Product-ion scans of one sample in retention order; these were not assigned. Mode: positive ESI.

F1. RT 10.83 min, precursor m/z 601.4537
145.0996 13%
147.0809 13%
151.0758 10%
157.1026 16%
159.1185 18%
163.1105 15%
165.0909 65%
181.1213 18%
189.1277 11%
193.1219 10%
203.1434 25%
207.1350 10%
221.1541 100%
222.1572 16%
247.1688 16%
287.1983 13%
325.2134 11%
340.2402 26%
352.2426 19%
365.2477 10%
427.2826 10%
440.2882 14%

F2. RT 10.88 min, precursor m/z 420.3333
95.0851 2%
97.1009 2%
108.0439 15%
109.0994 2%
110.0605 7%
136.0386 100%
137.0441 6%
137.1348 2%
138.0510 5%
151.0828 2%
154.0513 16%
164.0316 3%
220.0993 2%
234.1125 6%
262.1495 4%
267.2630 2%
276.1645 3%
290.1765 3%
318.2136 3%
376.3175 5%
402.3028 17%
403.2995 4%

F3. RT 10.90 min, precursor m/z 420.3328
95.0849 2%
108.0441 15%
109.1011 2%
110.0595 6%
136.0391 100%
137.0430 8%
138.0545 4%
154.0500 12%
164.0343 2%
206.0812 2%
220.0958 2%
234.1118 3%
248.1296 1%
267.2710 2%
276.1594 1%
290.1727 2%
318.2086 1%
332.2227 1%
376.3213 5%
377.3243 2%
402.3007 16%
403.3044 4%

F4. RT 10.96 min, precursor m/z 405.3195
113.0571 100%
133.1021 52%
168.9990 54%
323.2945 80%
324.3002 56%
403.2753 62%

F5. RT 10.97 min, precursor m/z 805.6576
126.0537 2%
138.0457 2%
144.0701 2%
180.1026 2%
184.0684 2%
186.0763 2%
204.0856 6%
285.2539 2%
301.1546 8%
313.2681 1%
363.2831 2%
403.2817 1%
405.2973 100%
406.3018 30%
407.3054 3%
423.2199 2%
423.3069 33%
424.3099 9%
486.2702 2%
585.2786 2%
666.3938 2%
789.4447 2%

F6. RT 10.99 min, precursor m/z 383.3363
87.0439 3%
92.0564 3%
93.0675 3%
95.0493 40%
95.0834 4%
96.0523 3%
105.0697 4%
109.0648 5%
109.0976 6%
113.0592 100%
114.0609 3%
119.0847 4%
121.1003 3%
127.0758 2%
133.0988 4%
147.1174 2%
281.1301 2%
305.2827 42%
306.2764 3%
307.2892 5%
323.2956 20%
324.2997 6%

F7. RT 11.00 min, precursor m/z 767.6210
109.1011 4%
129.0864 3%
147.1188 4%
184.0740 13%
189.1648 7%
201.1655 5%
221.1543 8%
243.2176 3%
247.1609 3%
261.1815 6%
275.1953 9%
321.2572 7%
339.2692 11%
355.2620 7%
357.2792 100%
358.2829 23%
359.2860 4%
381.1843 3%
405.2968 10%
406.2891 4%
663.4380 3%
713.5432 3%

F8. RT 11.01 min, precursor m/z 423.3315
93.0327 27%
95.0806 33%
96.0870 21%
109.1037 36%
136.0396 100%
137.0372 29%
157.1075 19%
180.9837 22%
258.0777 22%
363.2897 35%
364.2912 21%
420.3170 39%

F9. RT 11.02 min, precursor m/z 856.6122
119.0902 9%
173.0611 6%
262.2565 25%
263.2583 8%
280.2603 22%
319.2447 10%
337.2740 100%
338.2676 11%
339.2787 7%
360.2348 6%
404.3219 14%
409.3291 6%
416.2561 7%
422.3253 34%
423.3216 20%
434.2635 9%
455.3134 51%
456.3184 18%
457.3269 8%
678.4915 11%
696.4904 25%
697.5209 13%

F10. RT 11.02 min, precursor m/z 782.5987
126.0198 12%
135.1137 5%
184.0722 36%
193.0851 5%
203.1487 5%
208.0638 10%
215.1772 7%
229.1601 10%
229.1953 5%
243.2120 4%
321.2641 5%
330.1742 4%
339.2688 10%
340.2721 11%
354.1772 5%
382.2077 4%
423.3094 12%
424.3239 5%
464.2823 100%
465.2870 33%
482.2932 5%
524.5004 16%

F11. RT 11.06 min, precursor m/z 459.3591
144.0834 21%
145.0801 3%
196.0741 2%
222.0821 3%
223.0886 5%
224.0948 100%
225.0995 28%
226.1106 3%
237.0746 2%
237.1019 14%
251.1210 2%
347.2109 3%
362.2301 3%
384.3289 3%
405.2915 2%
431.3066 4%
431.3436 9%
432.3448 5%

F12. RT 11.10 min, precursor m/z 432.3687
103.0526 11%
119.0840 6%
120.0797 100%
121.0796 9%
135.1222 4%
149.0607 6%
150.0673 5%
151.0760 13%
166.0857 29%

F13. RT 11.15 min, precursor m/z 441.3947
95.0863 27%
107.0850 20%
121.1020 31%
133.1025 25%
135.0814 26%
135.1167 65%
137.1279 21%
149.0945 43%
149.1339 31%
159.1170 21%
161.1325 20%
162.1376 21%
177.1603 22%
189.1664 36%
201.1645 20%
215.1774 21%
233.1899 33%
235.1682 60%
269.2223 28%
287.2356 100%
288.2419 33%
423.3640 36%

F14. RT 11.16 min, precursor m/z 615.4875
111.1136 13%
116.0746 12%
153.0245 10%
167.1440 15%
195.1132 14%
241.0929 11%
317.2061 22%
335.2196 100%
336.2173 34%
375.2937 10%
613.4405 27%

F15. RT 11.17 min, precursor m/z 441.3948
107.0853 29%
109.0999 21%
121.1007 27%
133.1033 34%
135.0803 31%
135.1162 50%
137.1323 20%
147.1158 27%
149.0961 61%
149.1331 25%
163.1131 27%
163.1447 19%
175.1485 31%
177.1636 50%
189.1650 36%
233.1920 54%
235.1706 72%
236.1715 19%
269.2261 19%
287.2360 100%
288.2436 22%
423.3616 38%

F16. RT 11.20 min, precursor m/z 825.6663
123.1222 2%
147.1160 2%
159.1174 2%
162.1456 2%
184.0734 2%
213.1604 2%
215.1807 2%
229.1917 2%
287.2061 2%
289.2175 4%
301.2072 2%
357.2774 14%
358.2794 3%
379.2894 2%
379.3123 2%
397.3118 100%
398.3163 26%
399.3214 5%
753.5670 5%
771.5845 2%
772.5848 2%
823.5273 2%

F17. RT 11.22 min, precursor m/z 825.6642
135.1211 2%
145.1007 2%
161.1353 2%
199.1506 2%
213.1628 2%
215.1782 2%
227.1805 2%
241.1980 4%
287.2004 3%
289.2141 4%
339.2674 3%
357.2773 17%
358.2824 5%
379.2976 2%
397.3103 100%
398.3142 32%
399.3162 5%
409.3201 2%
415.3252 2%
753.5768 2%
771.6060 3%
772.5924 2%

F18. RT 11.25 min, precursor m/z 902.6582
215.1794 2%
229.1597 1%
236.0942 2%
321.2586 4%
322.2617 1%
339.2693 14%
340.2737 4%
357.2794 7%
358.2843 2%
382.2006 1%
492.3108 100%
493.3148 35%
494.3168 6%
510.3205 6%
511.3262 2%
848.5825 4%
849.5837 2%
866.5889 3%
867.5924 2%
884.6005 3%
885.6052 2%

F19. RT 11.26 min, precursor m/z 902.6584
201.1636 1%
215.1801 2%
229.1591 1%
236.0915 2%
321.2584 4%
330.1705 1%
339.2685 13%
340.2727 4%
357.2797 8%
358.2835 2%
382.2011 1%
492.3109 100%
493.3146 32%
494.3185 6%
510.3207 5%
511.3243 1%
848.5819 3%
849.5820 2%
866.5938 3%
867.5945 2%
884.6048 3%
885.6044 2%

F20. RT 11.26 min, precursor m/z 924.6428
468.3708 10%
477.3547 11%
478.3635 12%
493.2997 11%
494.3174 13%
532.3054 100%
533.3140 20%
906.5877 16%
922.0133 43%
922.5731 13%
923.0142 22%

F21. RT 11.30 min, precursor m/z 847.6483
157.0983 31%
179.1798 27%
215.1478 26%
294.2385 31%
357.2862 29%
383.2518 25%
397.2978 26%
403.2751 33%
455.3116 100%
456.3204 42%
462.3185 25%
463.2964 59%
845.5622 31%
845.6072 31%

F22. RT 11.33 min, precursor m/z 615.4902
101.0602 3%
105.0677 3%
121.1009 4%
183.0579 4%
185.0971 3%
205.1028 3%
205.1686 3%
227.1727 4%
299.2028 3%
317.2079 18%
318.2148 7%
333.1633 3%
335.1417 3%
335.2183 100%
336.2245 20%
337.2370 7%
339.2529 6%
340.2562 4%
597.4512 8%
613.4565 5%

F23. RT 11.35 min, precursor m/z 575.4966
95.0845 17%
107.0851 22%
109.1009 24%
119.0843 16%
121.1013 21%
131.0866 14%
133.1008 19%
135.1151 28%
137.1299 16%
147.1164 45%
149.1342 24%
151.1109 17%
165.1265 35%
171.1191 15%
177.1270 15%
189.1134 22%
249.2209 25%
259.2054 14%
263.2370 29%
277.2172 100%
278.2207 30%
295.2270 51%

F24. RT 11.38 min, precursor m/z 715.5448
172.0331 8%
217.0447 19%
218.0545 15%
250.0492 8%
271.0916 32%
323.2562 8%
329.2454 9%
333.2480 9%
340.1614 31%
357.2379 11%
367.3205 39%
368.3184 28%
375.2503 10%
401.2657 10%
413.2652 11%
433.2527 9%
434.2644 10%
435.2701 100%
436.2782 25%
437.2828 18%
655.4989 11%
713.5012 24%

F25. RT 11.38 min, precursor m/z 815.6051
184.0727 15%
342.9525 7%
362.3080 10%
367.3145 24%
378.3021 6%
380.3336 8%
381.2956 8%
401.2729 7%
420.2233 6%
437.2824 11%
453.2836 22%
468.3595 33%
469.3587 75%
470.3611 10%
471.3462 100%
472.3610 12%
713.5419 8%
735.4947 6%
755.5435 14%
812.5554 12%
813.4648 6%
813.5603 31%

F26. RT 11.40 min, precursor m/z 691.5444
111.0460 3%
149.1329 3%
269.1414 4%
284.8151 4%
339.2925 9%
353.2307 49%
354.2333 7%
355.2666 11%
363.1682 3%
389.1926 4%
391.2454 9%
395.2533 5%
396.2532 4%
407.2320 3%
409.2547 100%
410.2582 23%
411.2663 4%
438.3724 3%
688.4907 5%
688.5476 3%
689.4345 6%
689.4869 31%

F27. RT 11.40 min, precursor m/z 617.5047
199.0240 8%
287.9418 6%
317.2095 9%
319.2270 6%
331.9564 7%
335.2194 69%
336.2252 14%
337.2346 32%
338.2435 6%
339.2480 13%
393.9722 10%
413.9773 6%
415.9739 7%
455.9963 11%
476.0005 16%
477.9881 15%
540.0073 27%
558.0216 15%
596.4476 7%
614.4470 7%
615.3928 8%
615.4586 100%

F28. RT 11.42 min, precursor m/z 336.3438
95.0789 10%
98.0596 100%
99.0614 9%
107.0817 11%
109.1017 12%
112.0672 8%
123.0765 10%
123.1161 10%
126.0911 13%
140.1059 44%
154.1228 41%
155.1274 9%
168.1394 18%
182.1497 26%
196.1711 22%
210.1857 24%
212.2375 11%
224.2010 23%
238.2114 12%
262.2666 8%
280.2650 50%
294.2792 11%

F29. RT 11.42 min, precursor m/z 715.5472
90.0570 2%
184.0701 1%
240.7486 1%
295.1494 3%
333.2437 7%
334.2396 4%
341.1552 2%
357.2354 4%
358.2467 3%
375.2521 9%
401.2685 2%
403.2735 2%
417.2614 9%
418.2693 5%
435.2724 100%
436.2748 25%
437.2805 6%
600.5038 2%
681.4503 2%
712.5278 2%
713.4168 2%
713.4981 7%

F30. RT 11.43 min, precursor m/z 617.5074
199.0203 8%
265.9489 7%
289.9528 8%
319.2239 7%
329.9531 7%
331.9519 10%
335.2165 22%
336.2243 7%
337.2368 15%
351.9602 10%
358.0641 6%
371.9704 6%
393.9733 23%
413.9767 14%
415.9755 8%
455.9851 16%
475.9945 17%
477.9921 20%
520.0088 9%
540.0064 100%
558.0131 30%
615.4556 42%

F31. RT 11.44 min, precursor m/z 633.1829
167.0584 22%
223.0665 70%
224.0662 40%
225.0484 44%
226.0502 25%
227.0397 36%
285.0119 59%
286.0137 26%
287.0077 36%
299.0593 49%
300.0621 24%
301.0620 53%
302.0619 19%
355.0693 57%
356.0749 40%
357.0654 100%
358.0708 35%
359.0256 20%
361.0249 32%
362.0252 19%
373.0973 17%
374.0950 21%

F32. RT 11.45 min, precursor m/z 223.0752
97.9454 9%
103.9474 8%
132.9535 8%
137.9653 10%
155.9764 27%
169.0340 45%
171.0303 7%
177.9558 9%
178.9622 9%
180.9851 9%
191.0022 69%
192.0011 21%
194.9952 13%
207.0326 71%
207.1187 8%
208.0341 9%
209.0102 100%
210.0140 10%
211.0086 7%
214.9879 9%
215.9830 7%
216.9985 9%

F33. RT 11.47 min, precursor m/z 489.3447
93.0697 10%
95.0874 9%
105.0709 9%
109.1016 13%
121.1035 8%
123.1131 7%
133.1026 5%
135.1133 6%
161.1336 9%
175.1546 9%
176.1480 6%
187.1452 5%
191.1849 11%
197.0797 5%
203.1802 11%
217.1987 5%
287.2696 8%
347.2856 5%
429.2372 7%
429.2988 100%
430.3074 25%
431.3019 16%

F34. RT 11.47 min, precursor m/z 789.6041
184.0735 100%
185.0755 9%
357.2799 10%
358.2872 11%
397.2693 53%
398.2833 8%
415.2817 89%
416.2871 24%
787.6132 9%

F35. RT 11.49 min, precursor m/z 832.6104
184.0736 2%
262.2528 21%
263.2572 3%
280.2628 15%
281.2657 3%
313.2737 100%
314.2766 21%
315.2875 3%
357.2791 2%
360.2328 15%
361.2301 3%
404.3133 9%
405.3244 2%
422.3268 19%
423.3222 5%
434.2662 5%
520.3019 2%
654.4874 10%
655.4883 4%
672.4976 26%
673.4965 9%
674.4999 3%

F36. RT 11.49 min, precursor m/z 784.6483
161.1350 2%
163.1478 3%
175.1476 3%
184.0408 2%
184.0748 44%
185.0711 2%
215.1832 3%
247.1757 3%
275.1967 4%
287.1962 2%
312.2783 3%
321.2597 2%
339.2693 10%
340.2702 2%
357.2793 100%
358.2808 33%
359.2874 5%
375.2955 3%
415.2781 2%
713.5511 4%
731.5443 3%
750.5913 2%

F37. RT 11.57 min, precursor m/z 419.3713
121.0628 12%
123.1120 3%
135.0794 6%
137.0599 86%
138.0699 4%
145.0387 4%
145.1002 4%
149.0614 7%
149.0935 4%
149.1374 4%
150.0691 13%
151.0769 4%
159.0756 5%
163.0747 14%
175.0741 18%
177.0917 100%
178.0926 17%
184.8873 3%
189.0916 7%
191.1063 12%
295.2919 4%

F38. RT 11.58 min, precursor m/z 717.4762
184.0754 61%
244.9522 24%
341.1602 36%
345.2009 38%
375.2464 24%
381.2994 32%
401.2693 87%
402.2708 54%
403.2777 50%
414.3219 39%
417.2652 63%
418.2743 26%
428.3542 29%
435.2714 77%
436.2770 27%
455.3054 29%
615.4044 100%
639.4018 34%
714.4445 26%
714.5405 24%
715.4785 71%
715.5269 54%

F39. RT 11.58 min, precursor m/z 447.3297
136.0168 4%
149.0984 8%
161.1017 5%
163.1109 6%
164.0827 18%
165.0921 100%
166.0945 14%
174.1048 4%
177.0929 8%
179.1053 6%
187.1127 6%
191.1053 20%
205.1192 11%
217.1293 5%
218.1344 5%
219.1429 7%
231.1357 9%
427.3563 4%
428.3597 7%

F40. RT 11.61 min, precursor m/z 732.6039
121.1003 14%
135.1116 12%
149.1336 14%
158.0807 14%
184.0750 13%
201.1650 15%
202.1679 13%
245.2300 13%
262.2562 21%
263.2440 16%
272.2537 17%
280.2693 18%
298.2781 16%
316.2846 14%
339.2670 33%
340.2758 13%
357.2797 30%
414.2979 100%
415.2968 26%
552.4985 52%
553.5046 25%
570.5132 18%

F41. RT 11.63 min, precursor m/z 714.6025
123.1180 7%
133.1001 11%
147.1170 7%
149.1319 11%
158.0786 14%
159.1216 7%
201.1626 21%
213.1661 7%
215.1809 18%
216.1800 9%
227.1817 8%
229.1928 8%
243.1712 9%
243.2130 15%
321.2606 16%
339.2723 48%
340.2765 17%
357.2786 20%
358.2763 11%
414.3007 100%
415.3060 38%
417.2584 9%

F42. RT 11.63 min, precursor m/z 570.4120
109.1018 3%
121.0653 1%
135.1213 2%
182.0059 3%
182.0499 100%
183.0500 8%
184.0483 5%
194.0507 24%
195.0477 3%
196.0659 30%
197.0690 4%
250.1127 36%
251.0833 2%
251.1165 5%
252.1148 2%
284.2915 3%
312.2996 2%
502.3226 25%
503.3210 8%
514.3223 29%
515.3239 8%
568.5563 2%

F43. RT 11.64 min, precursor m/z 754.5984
107.0829 17%
183.1142 17%
184.0748 59%
198.1358 17%
313.2757 19%
342.2806 24%
343.2810 43%
344.2993 31%
357.2801 23%
358.2812 71%
359.2734 19%
436.2845 55%
437.2890 19%
736.5479 100%
737.5527 39%
751.5181 40%

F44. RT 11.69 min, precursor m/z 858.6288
262.2535 18%
263.2596 5%
278.2484 3%
280.2646 16%
281.2678 4%
337.2700 4%
339.2361 3%
339.2900 100%
340.2944 21%
341.3039 4%
360.2310 17%
361.2359 3%
404.3171 13%
405.3226 3%
422.3257 18%
423.3330 7%
434.2653 9%
680.5035 13%
682.5034 4%
698.5110 30%
699.5156 14%
700.5139 4%

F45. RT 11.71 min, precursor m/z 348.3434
87.1009 32%
95.0825 31%
109.1029 33%
112.0771 100%
138.0889 73%
166.1285 63%
168.1259 41%
169.1445 33%
236.1997 34%
250.2182 50%

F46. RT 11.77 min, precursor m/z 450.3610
91.0531 8%
103.0533 5%
105.0658 8%
107.0461 12%
107.0865 5%
131.0483 15%
149.0628 4%
170.0961 13%
171.1015 6%
182.0982 16%
183.1037 9%
184.1133 30%
200.1131 5%
216.1012 19%
224.1431 6%
228.1032 100%
229.1083 19%
268.1302 8%
302.2923 5%
314.2823 6%
404.3359 26%
405.3282 6%

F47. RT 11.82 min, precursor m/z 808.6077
109.0993 5%
184.0746 98%
185.0755 7%
238.2526 29%
256.2642 12%
257.2691 5%
313.2742 100%
314.2812 18%
336.2279 14%
342.2841 6%
380.3174 13%
381.3195 12%
395.3024 10%
396.2943 5%
398.3275 26%
399.3311 16%
410.2718 13%
413.3022 6%
496.2864 6%
630.4893 16%
648.4913 26%
649.5013 9%

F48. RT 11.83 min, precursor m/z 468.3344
169.1180 4%
190.0860 4%
200.0782 3%
216.0598 6%
221.1194 3%
228.0659 8%
228.1041 3%
246.0768 23%
352.1793 4%
358.1995 3%
450.3011 100%
451.3064 34%
452.3045 9%

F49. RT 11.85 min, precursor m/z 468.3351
93.0710 2%
95.0810 2%
109.1010 2%
202.0887 2%
214.0506 3%
216.0653 6%
217.0711 2%
228.0668 9%
228.0987 2%
229.0741 2%
230.0824 4%
231.0756 2%
232.0592 3%
242.0831 3%
246.0760 22%
247.0793 3%
338.1880 2%
350.2128 2%
378.2091 2%
450.3009 100%
451.3045 28%
452.3071 6%

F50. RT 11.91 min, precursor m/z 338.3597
93.0690 47%
95.0850 40%
97.0637 30%
97.1003 59%
100.0754 61%
107.0861 91%
109.0997 46%
111.0810 62%
111.1149 31%
114.0903 61%
121.1010 75%
125.0935 38%
135.1178 100%
139.1125 55%
149.1330 61%
153.1251 26%
163.1493 34%
177.1649 27%
191.1792 28%
296.3308 43%
303.3060 28%
321.3199 36%

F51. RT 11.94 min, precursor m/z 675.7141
95.0860 10%
100.0711 8%
109.1012 10%
111.1174 5%
114.0901 7%
121.0989 10%
128.1092 12%
135.1180 9%
149.1370 10%
156.1397 6%
163.1502 8%
167.1407 6%
184.0735 100%
184.1701 8%
189.1638 6%
226.2165 6%
240.2354 6%
303.3076 14%
321.3146 20%
338.3410 84%
339.3472 17%
673.5167 12%

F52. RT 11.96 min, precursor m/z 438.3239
95.0866 3%
130.0609 3%
186.0544 29%
188.0735 5%
198.0212 3%
198.0545 20%
199.0637 4%
200.0716 34%
204.0642 9%
212.1478 3%
216.0652 49%
217.0733 11%
226.0885 6%
240.1049 6%
252.1339 3%
254.1165 4%
259.2034 3%
308.1736 4%
402.2877 6%
420.2898 100%
421.2899 31%
422.2922 6%

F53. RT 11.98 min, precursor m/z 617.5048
195.1006 9%
289.9389 14%
317.2111 14%
329.9583 9%
331.9565 11%
335.2223 100%
336.2297 13%
339.2486 14%
373.9733 7%
391.9730 7%
393.9700 13%
395.9708 9%
396.9547 6%
411.9835 6%
413.9744 13%
415.9775 9%
455.9940 12%
475.9930 31%
477.9968 36%
540.0093 93%
558.0172 35%
614.4333 7%

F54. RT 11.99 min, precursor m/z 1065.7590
126.0537 11%
138.0571 5%
168.0636 17%
186.0784 32%
204.0866 100%
205.0901 17%
206.0969 4%
252.2668 8%
264.2268 7%
264.2695 94%
265.2334 4%
265.2729 25%
282.2769 11%
283.2780 4%
366.1423 9%
502.4478 4%
502.4931 10%
520.5095 74%
521.5126 26%
522.5334 4%
682.5559 12%
684.5826 5%

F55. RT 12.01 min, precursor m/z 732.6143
158.0804 8%
161.1301 6%
184.0715 8%
189.1644 5%
203.1424 5%
203.1772 4%
211.1498 7%
215.1786 17%
225.1645 5%
229.1604 5%
243.2133 4%
252.1584 6%
278.1756 7%
304.1922 5%
321.2574 15%
322.2618 5%
339.2693 34%
340.2739 10%
414.2499 7%
414.3003 100%
415.3051 32%
416.3035 5%

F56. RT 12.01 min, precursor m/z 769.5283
131.0926 4%
142.0644 3%
142.0932 9%
158.1071 3%
177.1608 3%
184.0723 7%
185.0341 3%
233.1422 4%
249.1073 3%
303.1394 3%
313.2738 22%
314.2802 4%
320.2963 5%
331.2711 3%
357.2802 5%
362.3060 100%
363.3114 13%
491.2599 13%
493.2650 4%
519.2993 8%
552.3394 3%
767.5264 3%

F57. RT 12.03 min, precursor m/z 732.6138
147.1171 3%
149.1321 4%
158.0812 6%
161.1303 5%
175.1473 4%
201.1626 6%
203.1417 5%
211.1490 3%
215.1810 14%
229.1583 8%
229.1964 5%
231.1745 4%
243.2115 5%
252.1598 4%
304.1921 5%
321.2605 13%
332.2222 4%
339.2695 32%
340.2747 7%
414.3007 100%
415.3043 31%
416.3065 5%

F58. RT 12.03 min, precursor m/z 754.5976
165.0899 24%
175.1323 18%
184.0738 100%
195.0040 20%
209.0809 18%
313.2686 22%
323.2553 19%
342.2785 84%
344.2877 24%
360.2835 22%
433.1345 18%
436.2752 23%
454.2960 51%
568.1633 19%
617.4857 18%
679.4402 22%
679.5298 29%
680.5275 27%
736.5460 62%
736.6089 20%
751.5099 26%
752.5389 38%

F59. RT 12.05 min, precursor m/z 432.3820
81.0746 5%
123.0815 5%
147.0901 5%
149.0602 6%
151.0744 21%
161.1294 5%
163.1091 6%
164.0835 21%
173.0985 6%
189.0923 6%
190.0925 4%
191.1066 100%
192.1134 19%
203.1045 5%
213.0067 5%
390.1989 4%

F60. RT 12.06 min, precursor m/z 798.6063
142.0899 4%
184.0735 14%
185.0780 2%
215.1832 2%
217.1124 4%
312.2941 5%
337.2751 5%
339.2895 15%
340.2910 4%
362.3060 100%
363.3079 19%
364.3153 5%
517.2919 2%
520.5123 4%
521.5182 2%
522.3179 3%
538.5195 40%
539.5229 16%
540.5220 3%
636.3657 2%
796.5186 2%
796.5874 2%

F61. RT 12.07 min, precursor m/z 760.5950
131.0900 3%
165.0342 3%
184.0733 100%
185.0762 9%
223.1724 2%
258.0720 3%
299.2583 22%
300.2575 7%
303.2664 4%
315.2256 3%
364.3230 23%
365.3256 12%
383.2532 3%
440.2750 6%
464.2802 3%
469.2948 3%
482.2825 5%
758.4852 3%
758.5430 3%
760.5900 3%

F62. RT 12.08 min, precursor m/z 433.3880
109.1017 4%
121.0656 2%
123.0820 2%
135.0796 6%
137.1335 3%
145.1018 3%
151.0743 39%
152.0814 9%
163.0745 2%
163.1112 4%
164.0821 23%
165.0869 6%
173.0988 2%
176.0794 3%
177.0923 8%
189.0894 15%
190.0937 4%
191.1067 100%
192.1108 12%
203.1076 3%
205.1222 10%
295.2961 3%

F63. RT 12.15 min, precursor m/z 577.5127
93.0706 26%
97.1006 17%
111.0805 17%
121.1011 24%
123.1163 19%
125.0941 16%
135.1160 40%
147.1153 25%
149.0980 16%
149.1318 41%
161.1330 19%
165.1277 33%
175.1147 17%
177.1284 19%
179.1410 19%
247.2443 22%
249.2197 19%
259.2075 26%
265.2553 47%
277.2170 100%
278.2182 34%
295.2299 56%

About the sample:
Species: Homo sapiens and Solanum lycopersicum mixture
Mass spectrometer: maXis
Sample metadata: serum percent: 0; extract: 70/30 methanol/water, SPE Oasis HLB; material: mixture of human serum (NIST SRM 1950), human fecal extracts and tomato seedling extract
Dataset: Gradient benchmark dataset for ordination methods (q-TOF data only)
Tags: Non targeted LC-MS/MS, metabolomics, Benchmarking dataset, Gradient benchmarking dataset, Pyramid benchmarking dataset
